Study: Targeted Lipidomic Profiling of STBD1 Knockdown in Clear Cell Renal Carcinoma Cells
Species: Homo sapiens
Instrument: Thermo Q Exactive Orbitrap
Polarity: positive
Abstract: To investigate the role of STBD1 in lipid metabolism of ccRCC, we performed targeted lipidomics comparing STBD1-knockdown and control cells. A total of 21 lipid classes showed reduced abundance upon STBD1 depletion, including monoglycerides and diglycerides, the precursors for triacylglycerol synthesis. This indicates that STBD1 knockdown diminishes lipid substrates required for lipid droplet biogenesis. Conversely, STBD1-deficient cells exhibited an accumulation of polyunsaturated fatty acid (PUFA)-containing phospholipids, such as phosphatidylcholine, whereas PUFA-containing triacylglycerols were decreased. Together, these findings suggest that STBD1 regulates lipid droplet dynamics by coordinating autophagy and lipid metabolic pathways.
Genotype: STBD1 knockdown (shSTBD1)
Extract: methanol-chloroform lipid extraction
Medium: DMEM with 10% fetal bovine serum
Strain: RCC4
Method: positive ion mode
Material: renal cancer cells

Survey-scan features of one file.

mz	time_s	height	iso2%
1006.8795	964	6.7e4	-
914.8201	964	6.5e4	-
1476.9929	964	6.5e4	-
889.7261	964	5.6e4	-
941.7579	964	5.3e4	-
1401.9787	964	4.8e4	-
428.3848	964	4.4e4	-
283.2631	964	4.1e4	-
902.8158	964	3.7e4	-
568.5670	964	3.7e4	-
562.4023	964	3.3e4	-
211.1327	964	2.6e4	-
953.7575	966	4.3e5	-
874.9430	966	3.6e5	-
782.7234	966	3.3e5	-
1458.0429	966	3.1e5	43
1475.0693	966	3.0e5	44
1480.0252	966	2.4e5	43
1000.8326	966	1.9e5	-
787.6792	966	1.6e5	-
974.8175	966	1.5e5	-
943.7156	966	1.1e5	-
1502.0071	966	9.9e4	49
1449.9730	966	9.3e4	-
1098.9236	966	9.2e4	-
1005.7889	966	8.8e4	-
425.1977	966	8.8e4	-
1072.9050	966	8.3e4	-
1523.9898	966	7.1e4	72
614.4842	966	6.9e4	-
1026.8476	966	6.5e4	-
339.2894	966	6.1e4	-
1472.9607	966	6.0e4	-
962.8172	966	5.5e4	-
969.7313	966	4.9e4	-
1498.9773	966	4.9e4	-
474.2855	966	4.3e4	-
471.4524	966	4.0e4	-
1397.0257	966	3.8e4	-
1077.9407	966	3.4e4	-
262.2528	966	3.3e4	-
336.3259	966	2.6e4	-
372.3473	966	2.3e4	-
839.7099	967	5.3e5	20
813.6944	967	5.2e5	15
815.7826	967	3.3e5	-
685.6494	967	9.2e4	-
855.6848	967	6.9e4	-
279.1590	967	4.7e4	-
513.4197	967	3.1e4	-
536.1660	967	3.0e4	-
865.7253	969	2.7e5	26
1454.4028	969	2.2e5	-
267.1954	969	8.1e4	-
269.2473	969	5.3e4	-
658.5105	969	5.1e4	-
483.4088	969	4.7e4	-
485.4679	969	4.0e4	-
644.4948	969	3.7e4	-
353.2677	969	3.6e4	-
209.1536	969	3.5e4	-
399.3471	969	3.3e4	-
353.1116	969	3.1e4	-
243.1588	969	3.1e4	-
304.2999	969	3.0e4	-
233.1900	969	2.9e4	-
546.4006	969	2.8e4	-
385.3496	969	2.8e4	-
207.1742	969	2.4e4	-
330.2638	969	2.3e4	-
860.7706	970	5.1e5	-
979.7725	970	1.1e5	-
272.9696	970	6.8e4	-
217.1949	970	3.7e4	-
262.1801	970	3.0e4	-
408.3686	970	3.0e4	-
242.1205	970	3.0e4	-
233.1535	970	2.5e4	-
213.1120	970	2.5e4	-
955.7729	972	5.7e5	-
946.7344	972	1.2e5	-
230.2478	972	6.6e4	-
440.2172	972	5.0e4	-
954.8433	972	5.0e4	-
571.4610	972	4.5e4	-
392.2878	972	4.4e4	-
665.4609	972	4.0e4	-
886.7860	974	2.8e5	29
286.2374	975	1.6e5	-
502.3158	975	1.3e5	-
512.4165	975	1.3e5	-
628.5000	975	1.1e5	-
271.2267	975	1.1e5	-
407.3330	975	8.6e4	-
207.4463	977	6.9e5	-
551.5038	977	6.7e5	-
892.7125	977	5.2e5	64
976.8335	977	4.6e5	59
299.2578	977	4.2e5	-
870.8297	977	4.0e5	-
